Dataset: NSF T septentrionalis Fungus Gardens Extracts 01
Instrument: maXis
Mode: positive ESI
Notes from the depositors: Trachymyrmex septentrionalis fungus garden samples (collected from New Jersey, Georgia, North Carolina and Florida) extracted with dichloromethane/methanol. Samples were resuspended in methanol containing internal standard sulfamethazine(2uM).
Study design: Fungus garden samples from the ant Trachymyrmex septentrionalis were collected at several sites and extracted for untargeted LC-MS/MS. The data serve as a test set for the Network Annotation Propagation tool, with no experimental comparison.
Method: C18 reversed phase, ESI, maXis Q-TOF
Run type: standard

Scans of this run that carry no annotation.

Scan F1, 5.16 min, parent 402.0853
384.0755	100
402.0842	73
334.0974	45
346.0952	25
328.0793	14
385.0791	12
364.1078	12
390.0854	8
362.1107	8
328.3090	7
216.9991	7
316.0927	7
335.0984	7
286.1052	6
294.9590	6
280.0618	6
220.9691	6
256.0696	6

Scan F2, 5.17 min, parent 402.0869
402.0831	100
384.0722	60
334.0980	35
346.0895	29
328.0830	22
329.0900	19
268.1021	15
385.0822	12
203.0508	11
276.0830	10
258.0786	10
383.2076	9
259.0858	9
365.1112	9
364.0704	8
294.0984	8
350.2478	8
296.9368	8

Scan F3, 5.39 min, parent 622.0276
622.0249	100
432.9295	17
540.0062	16
558.0045	14
394.9184	14
429.0303	12
328.9628	12
322.9417	11
480.7772	11
310.0478	11
361.0127	10
342.3311	10
338.9188	9
539.7540	9
549.1158	9
393.9590	9
336.8314	9
498.7743	9

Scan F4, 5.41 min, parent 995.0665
922.0021	100
215.1200	20
923.0068	18
337.2076	17
746.8307	16
235.0960	16
564.8685	15
959.5203	13
903.9675	13
614.7832	12
857.9318	11
731.0252	11
789.6106	11
602.0836	11
328.9648	10
544.1551	10
607.0571	10
679.7130	10

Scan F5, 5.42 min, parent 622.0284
622.0269	100
391.9870	25
368.0181	24
214.9880	19
355.0369	18
539.9966	18
322.9082	15
251.0395	15
440.8595	14
456.0053	14
541.0276	14
389.0333	13
211.9436	13
461.9274	13
311.9512	12
339.2889	12
558.0201	12
478.9952	12

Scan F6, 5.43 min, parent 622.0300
622.0269	100
208.9101	17
303.0705	14
476.0079	13
540.0184	13
390.8315	12
337.8719	12
393.9978	12
269.9333	11
338.1139	11
331.9431	11
520.1247	11
285.1699	10
372.9147	10
258.9314	9
350.8251	9
539.1935	9
455.9966	9

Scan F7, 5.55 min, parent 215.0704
212.1084	100
184.1110	50
213.1133	19
182.0983	7
196.1177	7
177.0565	6
185.1205	5
180.0854	5
183.2076	4
183.0896	3

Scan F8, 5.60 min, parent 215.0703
212.1085	100
184.1123	50
185.1172	14
213.1175	10
190.0458	10
195.0585	7
204.0643	7
168.0782	6
189.1148	5
182.0890	4
181.0451	4
179.7973	3

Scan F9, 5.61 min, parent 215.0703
212.1072	100
184.1117	65
183.1082	7
213.1138	6
194.0986	6
193.0943	6
182.0928	6
185.1160	6
177.0482	6
182.1581	5
189.1089	2

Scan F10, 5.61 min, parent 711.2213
416.1020	100
398.0899	56
417.1050	23
399.0947	17
336.1209	6
334.0971	4
418.0997	4
337.1220	4
420.0924	3
316.0833	3
370.0599	3

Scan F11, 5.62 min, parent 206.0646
184.1087	100
194.5573	47

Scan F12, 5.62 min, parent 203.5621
184.1127	100
185.1131	29
173.1059	26
202.0515	22
190.7851	12

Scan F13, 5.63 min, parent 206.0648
184.1136	100
185.1124	46
178.0651	42
204.0274	40

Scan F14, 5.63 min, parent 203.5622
171.5400	100
186.0503	59

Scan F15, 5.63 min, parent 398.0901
268.0971	100
334.0976	97
316.0871	56
336.1303	53
337.1197	53
398.0889	39
298.0706	31
276.0897	26
370.0637	24
324.0613	23
388.0831	21
294.0955	21
360.0702	20
334.0176	19
278.0979	19
293.0785	18
240.0694	17
280.0695	16

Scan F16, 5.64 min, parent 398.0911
336.1181	100
334.0932	98
316.0886	75
398.0919	63
294.1002	61
268.1026	41
240.0673	33
298.0726	21
338.1211	19
286.1092	19
315.0435	18
378.0947	16
371.0634	15
316.2244	15
328.0997	15
259.0884	15
256.9357	14
319.0873	14

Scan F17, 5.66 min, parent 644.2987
268.0963	100
286.1065	30
314.1367	22
336.1171	22
269.0990	12
342.1089	9
490.1789	9
342.1628	7
287.1166	6
558.0507	5
337.1236	4
488.0079	4
487.9718	4
328.1123	4
333.2491	4
315.1416	4
333.1120	4
333.2171	3

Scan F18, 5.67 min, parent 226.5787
184.1096	100
212.1073	90
190.0483	45
204.0606	39
185.1163	36
208.0502	27
213.1103	22

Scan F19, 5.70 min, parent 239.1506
184.1128	100
212.1061	61
213.1077	36
167.0327	26
222.8999	19

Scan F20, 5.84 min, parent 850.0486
808.0033	100
676.0046	14
809.0040	12
326.9346	11
630.6126	8
660.9863	7
693.7763	7
368.9339	7
650.5590	7
508.8443	6
765.9613	6
538.7014	6
557.8168	6
807.8527	6
479.9965	6
673.0264	6
748.9802	6
653.7097	6

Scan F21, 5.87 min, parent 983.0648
922.0123	100
923.0067	25
669.4901	12
196.9223	10
488.8297	8
562.9023	8
474.3969	8
929.8914	8
828.8100	7
768.6990	7
668.0069	7
816.8165	7
890.7184	7
938.9363	6
375.2106	6
564.5959	6
752.9701	6
981.0359	6

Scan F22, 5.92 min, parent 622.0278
622.0278	100
421.9538	19
455.9890	16
479.6641	16
234.8775	14
485.4722	14
406.0128	13
239.0863	12
479.0997	12
533.3517	12
327.9968	12
266.1318	12
259.1626	11
540.0469	10
541.0192	10
493.3091	10
365.1037	10
415.9759	10

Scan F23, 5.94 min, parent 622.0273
622.0272	100
455.7912	11
619.4129	11
459.0087	10
585.4530	9
565.3014	9
294.0176	8
361.7707	8
571.1141	8
583.0079	7
446.9898	7
459.0873	7
545.1207	7
510.1371	7
413.9723	6
333.9395	6
336.1276	6
360.9901	6

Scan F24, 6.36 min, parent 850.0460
808.0020	100
809.0047	35
596.1697	13
299.2577	10
643.0824	9
422.0645	9
307.9717	9
367.9286	9
347.0036	9
465.1040	8
218.0391	8
736.6913	8
279.1205	8
644.0464	8
263.1174	7
534.7994	7
501.9072	7
755.1567	7

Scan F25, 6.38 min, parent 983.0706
922.0160	100
923.0169	22
714.0659	10
359.9466	10
845.9803	10
754.9843	10
345.1959	9
870.4026	9
275.0693	9
658.7628	8
602.6258	8
701.0396	8
889.0027	8
925.9071	8
966.1884	7
603.9029	7
728.9421	7
799.0547	7

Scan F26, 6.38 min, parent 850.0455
808.0056	100
808.9915	20
234.8379	17
567.2037	15
205.0102	13
236.9515	13
590.5328	12
691.9223	12
661.2962	11
612.9733	11
742.0239	11
518.7326	11
815.0034	10
287.0977	10
299.2602	10
472.7799	10
564.7422	10
399.1826	9

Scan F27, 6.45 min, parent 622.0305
622.0308	100
265.2086	13
316.9854	12
444.0866	12
454.1201	12
337.1121	12
331.0637	11
528.8705	10
428.9164	9
456.7100	9
314.0242	9
477.9869	9
396.9671	9
523.1351	8
497.9879	8
577.8982	8
586.0013	8
588.0042	8

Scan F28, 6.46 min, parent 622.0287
622.0233	100
539.9999	29
437.0254	16
557.9977	12
286.9973	12
327.1298	12
332.7590	11
357.3174	11
619.3644	11
435.9864	10
347.1997	9
468.7418	9
494.1153	9
336.1304	8
329.1860	7
435.0167	7
591.0357	7
493.1319	7

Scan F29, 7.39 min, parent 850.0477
808.0024	100
809.0005	20
456.2360	14
639.3289	11
602.8498	11
655.9728	11
758.9014	10
385.2748	10
577.5079	10
592.5184	10
726.9875	9
628.6667	9
572.6308	9
613.6282	8
572.2717	8
615.6715	8
654.5659	8
629.0346	8

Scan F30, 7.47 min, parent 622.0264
622.0229	100
325.3481	21
283.2687	14
505.9269	13
196.8645	13
540.0093	12
339.1789	12
359.1132	12
477.9927	12
431.1316	11
619.2924	11
329.1627	10
558.0092	10
331.0523	10
343.2507	10
339.2621	9
401.0134	9
331.9514	8

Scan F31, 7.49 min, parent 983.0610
922.0052	100
976.5164	18
457.1337	17
678.9019	15
722.6318	15
328.9460	15
945.0769	15
780.9042	14
815.9037	14
357.2083	13
221.0795	13
862.7103	13
496.7223	12
744.8051	12
536.6587	12
500.2163	11
575.5065	11
341.1458	11

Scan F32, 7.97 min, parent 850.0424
808.0024	100
809.0031	42
655.9494	14
808.1364	14
300.2346	14
318.1870	13
229.1370	12
778.9848	12
500.9698	12
615.0334	12
650.0495	12
230.1256	11
279.2369	11
301.2921	11
536.5530	11
579.0239	10
810.0005	10
666.6052	10

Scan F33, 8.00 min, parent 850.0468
808.0012	100
809.0036	27
347.3387	11
589.5269	11
299.2575	11
184.0737	11
572.2756	11
583.2236	11
239.2389	10
793.4885	10
234.1200	9
552.3251	8
697.9402	8
356.8605	8
578.9244	8
822.5260	8
482.0059	8
447.0466	8

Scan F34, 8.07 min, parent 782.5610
184.0751	100
600.5225	15
581.4280	10
184.1338	10
587.7461	10
256.8120	9
579.5109	9
598.4798	8
353.2567	8
589.4645	8
486.2678	8
575.5254	8
767.3956	8
459.0060	8
639.4114	8
481.1220	8
612.0828	8
318.2150	7

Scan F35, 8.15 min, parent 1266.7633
682.6320	100
683.6314	21
684.6357	16
635.0000	16
1149.7216	14
1087.0768	13
700.3516	13
1220.6455	12
1264.5446	11
404.2135	11
970.9349	11
645.0622	11
872.2432	11
844.6981	10
1194.4390	9
1119.0071	9
529.2999	9
1147.7067	9

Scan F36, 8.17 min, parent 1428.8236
682.6339	100
942.6726	20
683.6362	18
943.6624	11
834.5894	8
223.0530	7
455.1478	6
590.3881	6
928.6760	6
977.7456	6
1412.9261	6
845.6820	5
313.1243	5
869.2861	5
261.0357	5
599.3235	5
1111.6561	5
338.0938	5

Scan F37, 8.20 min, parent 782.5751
184.0768	100
616.0862	19
643.5883	15
207.9978	13
597.4782	13
779.5608	12
486.6534	12
511.3869	12
611.4801	11
430.9912	11
623.3926	11
431.8769	10
212.2048	10
282.2689	10
681.7072	10
239.2325	9
579.5338	9
394.2387	8

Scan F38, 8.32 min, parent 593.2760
593.2715	100
565.2716	25
337.1101	9
374.1487	8
365.1285	8
533.2523	7
295.2064	7
330.9413	7
459.0209	7
309.0978	6
462.2368	6
447.2026	6
534.2744	6
373.1525	5
494.4952	5
505.2475	5
548.7360	4
213.1129	4

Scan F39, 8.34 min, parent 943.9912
682.6326	100
683.6340	35
282.2787	18
664.6261	16
358.3022	13
665.6251	12
301.2886	11
681.6581	11
198.9679	10
795.5602	10
716.3920	9
809.9532	9
789.5822	9
372.0717	8
795.6122	8
939.6276	8
680.6187	8
283.8367	8

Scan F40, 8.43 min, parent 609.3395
609.3383	100
247.0671	17
314.2845	16
313.2095	15
283.2703	14
607.3074	14
221.0398	12
512.1206	12
357.0074	11
367.3143	10
527.6605	10
591.7925	6
579.5255	5

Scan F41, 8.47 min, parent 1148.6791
1148.6688	100
395.0552	25
575.4963	23
391.1932	22
687.3623	21
519.2116	21
294.2206	20
396.9818	20
688.6988	20
974.5914	20
1105.7585	19
1110.5471	19
695.4912	18
1026.6215	18
577.5147	18
599.2450	18
628.1899	18
809.5846	18

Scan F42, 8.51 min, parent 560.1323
560.1295	100
358.0655	17
301.0558	13
231.0111	10
357.0679	9
226.0492	9
148.8560	7
281.0517	7
227.0510	7
435.0719	7
253.1577	7
362.0437	7
199.0395	7
557.3751	7
376.2036	6
225.0433	6
300.8937	6
383.2687	6

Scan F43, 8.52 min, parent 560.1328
560.1332	100
356.0715	24
191.1980	21
226.0518	20
288.0014	19
225.0584	16
358.0721	15
303.0576	15
499.2752	15
302.0362	14
223.0599	14
225.0787	14
370.3443	13
374.0998	12
305.0114	11
270.0002	11
369.0138	11
437.2772	11

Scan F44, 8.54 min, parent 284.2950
284.2923	100
172.1689	15
197.0970	13
256.1413	12
217.0765	6
199.1569	5

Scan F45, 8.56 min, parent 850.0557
807.9983	100
809.0004	61
184.0821	22
181.9445	20
269.0378	17
665.1445	17
474.9781	16
749.7421	16
342.1073	13
386.2890	13
791.4951	13
311.1235	12
575.5151	12
277.2094	12
803.3694	12
661.3893	11
387.3262	11
549.3852	11

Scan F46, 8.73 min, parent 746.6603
744.6467	100
746.6588	49
605.5527	44
575.5072	32
330.2916	24
264.2452	20
579.5184	20
342.0157	19
194.9993	19
604.5281	18
726.6294	18
708.6360	17
460.3280	17
282.2794	16
326.2665	14
326.9969	14
563.2834	14
314.2929	14

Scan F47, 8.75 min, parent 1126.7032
445.0699	100
1126.7002	98
964.6564	49
705.6345	17
550.4860	16
704.6147	16
1124.7521	16
563.5403	13
750.4435	13
446.0677	13
666.6390	12
936.5568	12
283.0249	12
549.5215	11
577.9974	10
1053.3918	10
500.6777	10
455.8385	10

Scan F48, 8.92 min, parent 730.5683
184.0759	100
591.5177	25
288.1483	20
589.5255	19
215.1814	18
699.2703	17
484.0080	16
474.0095	15
655.6367	15
502.4258	14
552.5106	13
604.6035	13
243.1368	13
668.8829	13
291.1662	13
612.1021	13
697.2536	12
418.1404	12

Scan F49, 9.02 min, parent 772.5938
184.0732	100
579.5382	42
575.5137	22
195.0043	21
631.5687	18
580.5311	17
196.0115	14
716.3429	14
327.7770	13
717.5363	13
644.4114	12
772.5854	12
477.2348	12
356.3123	11
441.2299	10
184.1300	10
317.2423	10
674.1034	10

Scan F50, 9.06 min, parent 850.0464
808.0066	100
809.0001	12
523.2882	11
660.3622	10
790.5245	10
264.2754	10
319.1703	10
447.1577	10
270.7806	9
440.3875	9
230.1341	9
275.0907	9
619.5080	9
261.1259	8
792.4803	8
638.6418	8
791.5729	8
847.1012	8

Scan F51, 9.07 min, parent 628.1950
355.0692	100
299.0614	73
356.0792	39
223.0652	31
285.0098	31
357.0692	30
341.0213	22
359.0315	21
225.0423	19
268.9777	19
303.0204	17
281.0494	15
283.0289	12
227.0332	10
300.0662	9
373.0764	9
567.3033	9
224.0599	8

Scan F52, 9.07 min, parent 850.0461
807.9970	100
809.0114	18
277.9879	16
579.5272	13
272.0267	11
735.4827	10
549.4751	10
560.9049	9
274.0106	9
523.2210	9
393.2189	9
818.6296	9
719.6177	8
167.9834	8
184.0687	8
762.4615	8
258.8207	8
482.6544	8

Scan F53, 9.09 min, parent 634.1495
634.1517	100
357.0780	23
356.0719	21
302.0561	15
301.0584	15
288.0058	13
359.0673	10
281.1597	9
267.9997	9
283.0440	8
225.0636	8
355.0848	8
286.0105	7
372.0946	7
376.0716	7
374.0865	7
358.0705	6
275.1587	6

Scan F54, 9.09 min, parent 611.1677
355.0680	100
609.3392	48
359.0285	31
285.0069	29
225.0435	21
299.0568	19
300.0596	15
375.0811	14
341.0140	14
356.0623	13
303.0211	12
371.0940	12
269.0608	12
310.3053	10
224.0657	10
283.0233	10
296.3239	10
271.9801	10

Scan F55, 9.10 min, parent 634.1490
634.1495	100
357.0650	35
301.0565	28
356.0704	25
225.0626	23
360.0259	20
358.0760	16
359.0369	12
361.0261	12
299.0590	11
223.0738	10
233.2303	10
425.6919	9
251.9769	9
234.9870	9
285.0055	8
617.6870	8
385.2227	7

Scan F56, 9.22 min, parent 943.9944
682.6393	100
943.9835	75
683.6420	44
780.5327	25
807.5436	22
320.1180	19
588.9514	17
474.9589	16
783.5823	16
922.3451	16
804.5463	15
325.0107	15
802.0808	14
744.3807	14
659.5044	13
444.4026	13
689.7398	13
925.6767	13

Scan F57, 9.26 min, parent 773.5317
184.0757	100
195.0004	47
579.5283	23
460.3202	17
575.4950	15
739.3953	14
184.0352	13
580.5453	13
295.1291	13
599.5049	12
564.9583	11
192.9829	11
322.2697	11
710.9481	10
216.1033	10
694.0016	10
172.9837	10
763.2906	9

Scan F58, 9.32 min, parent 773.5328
195.0047	100
184.0749	26
601.5142	19
397.3676	16
299.2692	15
189.1688	15
311.3105	14
185.0741	13
737.3862	13
275.1002	13
602.5143	13
771.6328	13
224.0501	13
267.0809	13
681.5808	12
607.5732	12
589.4839	11
385.2454	11

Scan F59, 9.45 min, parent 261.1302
261.1292	100
185.1142	22
167.8636	17
190.0660	17
243.1277	11
211.8917	5

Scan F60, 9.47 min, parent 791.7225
184.0721	100
791.7220	54
233.1777	26
609.7983	20
511.2416	20
479.9348	19
198.9703	18
463.3497	18
789.6425	18
230.1496	18
788.7255	18
185.1021	17
490.6640	17
788.5161	16
763.6163	16
364.2745	15
758.0147	15
341.2101	15

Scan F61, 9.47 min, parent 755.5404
184.0733	100
423.3737	17
713.9438	17
720.9295	13
576.5064	13
753.6140	13
718.5672	12
265.2524	11
621.8233	11
203.1448	11
419.3064	11
538.4457	10
442.1750	10
589.5180	10
242.8415	10
299.0594	9
405.1187	9
231.1510	9

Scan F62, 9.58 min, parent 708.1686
708.1744	100
357.0689	47
358.0664	45
361.0242	22
355.0683	19
223.0649	18
301.0578	17
362.0239	14
359.0294	12
224.0663	11
298.2724	11
227.0423	10
302.0606	10
359.0686	9
432.0978	9
225.0445	9
343.0161	9
360.0324	9

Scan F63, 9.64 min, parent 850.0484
807.9996	100
705.4912	20
429.0888	19
809.0041	16
223.0658	15
299.0570	14
253.2229	13
355.0724	13
372.1073	12
363.0280	12
579.5302	11
808.3876	11
305.1801	10
319.2207	9
607.4150	9
281.0500	9
846.5421	8
268.0041	8

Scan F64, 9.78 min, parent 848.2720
355.0680	100
808.0029	50
299.0627	36
371.1013	35
356.0735	35
359.0323	32
285.0108	21
429.0885	20
357.0713	20
341.0201	18
281.0508	15
372.0944	13
360.0311	13
361.0190	13
430.0859	11
809.0175	9
223.0703	9
374.0791	9

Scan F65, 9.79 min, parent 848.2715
355.0703	100
359.0276	53
356.0695	52
807.9971	48
299.0627	30
357.0656	27
371.1024	21
429.0866	19
281.0510	14
360.0309	14
223.0603	13
415.0338	12
341.0166	12
286.0093	11
431.0835	10
285.0088	10
225.0360	10
297.0782	8

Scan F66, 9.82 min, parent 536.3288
309.1057	100
365.1634	40
366.1683	40
253.0449	39
282.2779	34
299.3017	28
311.1184	15
217.1024	9
310.1155	9
254.2524	9
427.1543	9
301.0698	8
271.3101	8
327.1143	7
267.0201	7
411.2265	6
356.0906	6
533.4968	6

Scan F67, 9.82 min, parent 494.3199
309.1036	100
253.0404	42
365.1756	27
310.1091	26
366.1624	19
265.1660	16
389.2063	14
375.7354	12
391.3175	12
254.0368	11
269.0381	11
377.2328	10
383.1809	8
490.7778	8
479.8038	8
327.1227	7
457.8082	6
492.5200	5

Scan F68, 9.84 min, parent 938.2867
355.0685	100
371.1015	52
357.0666	43
429.0878	41
359.0293	36
356.0739	34
237.0815	32
299.0641	23
281.0495	21
360.0377	20
430.0825	18
311.0971	17
225.0498	16
238.0854	15
239.0714	15
445.1295	14
394.3177	13
465.3536	13

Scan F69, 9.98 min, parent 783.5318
184.0736	100
203.1304	22
409.3815	18
291.2201	17
357.0634	13
479.3404	11
261.2290	11
425.3961	11
441.3275	11
277.1267	11
622.2224	11
595.5441	11
195.1036	10
359.0406	10
725.9666	10
246.9837	10
195.0184	10
781.1950	10

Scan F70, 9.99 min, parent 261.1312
261.1322	100
257.1106	17
200.1577	13
218.0729	12
176.1208	11
234.0715	11
205.0720	10
247.1406	5

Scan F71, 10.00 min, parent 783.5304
184.0738	100
781.1923	82
359.0752	19
431.0797	17
781.4825	17
723.5092	14
374.0969	13
690.5004	13
451.0040	12
554.2282	12
203.1395	12
194.9996	12
261.1706	12
357.0526	11
432.2631	11
572.4646	11
224.0595	11
243.2106	11

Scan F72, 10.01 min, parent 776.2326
355.0689	100
299.0618	53
359.0296	47
356.0720	27
429.0889	23
223.0636	21
285.0081	19
371.1011	18
357.0688	16
281.0518	15
341.0204	14
225.0430	14
360.0284	9
373.0847	9
300.0654	8
361.0245	7
297.0853	7
266.9983	7

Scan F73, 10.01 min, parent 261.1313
261.1322	100
168.0052	23
215.8849	22
184.0908	14
217.0745	11
185.0966	5

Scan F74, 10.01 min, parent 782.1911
782.1884	100
357.0699	66
355.0677	31
300.0645	30
356.0692	24
359.0315	23
360.0254	19
361.0250	17
299.0613	15
431.0921	14
301.0565	14
358.0679	12
227.0400	12
223.0688	11
343.0143	11
359.0663	11
184.0772	10
287.0021	9
